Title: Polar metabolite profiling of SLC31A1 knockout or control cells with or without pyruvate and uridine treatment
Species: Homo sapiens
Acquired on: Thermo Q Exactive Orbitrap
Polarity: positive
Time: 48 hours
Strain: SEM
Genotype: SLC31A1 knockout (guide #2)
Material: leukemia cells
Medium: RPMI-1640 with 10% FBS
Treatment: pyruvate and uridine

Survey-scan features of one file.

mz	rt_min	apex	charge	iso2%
182.190	0.94	1.0e5	1	-
766.556	1.46	3.6e5	-	-
884.537	1.46	2.2e5	-	-
909.541	1.46	1.8e5	1	-
385.272	1.46	1.6e5	-	-
860.535	1.46	7.3e4	-	-
907.527	1.46	5.1e4	-	-
577.516	1.49	2.7e5	1	-
943.412	1.49	2.5e5	-	-
886.549	1.49	2.3e5	-	-
885.541	1.49	2.3e5	-	-
339.288	1.49	1.2e5	-	-
810.521	1.49	9.8e4	-	-
864.564	1.49	7.3e4	1	-
862.549	1.49	7.2e4	-	-
834.525	1.49	6.1e4	-	-
918.367	1.51	4.3e5	1	-
814.555	1.51	4.0e5	1	-
869.365	1.51	3.4e5	1	-
886.394	1.51	3.2e5	1	-
625.515	1.51	2.8e5	1	-
100.509	1.51	1.5e5	-	-
603.533	1.51	1.5e5	-	-
605.549	1.51	1.3e5	-	-
928.587	1.51	1.3e5	-	-
646.252	1.51	1.1e5	-	-
863.556	1.51	7.2e4	-	-
599.503	1.51	7.0e4	-	-
776.547	1.53	4.2e5	1	-
880.581	1.53	3.3e5	1	-
676.295	1.53	3.0e5	1	-
722.506	1.53	2.8e5	-	-
691.307	1.53	2.7e5	-	-
684.196	1.53	2.7e5	1	44
520.508	1.53	2.3e5	-	-
930.602	1.53	2.1e5	1	-
84.506	1.53	1.9e5	-	-
876.552	1.53	1.9e5	1	-
87.062	1.53	1.7e5	-	-
901.339	1.53	1.7e5	1	-
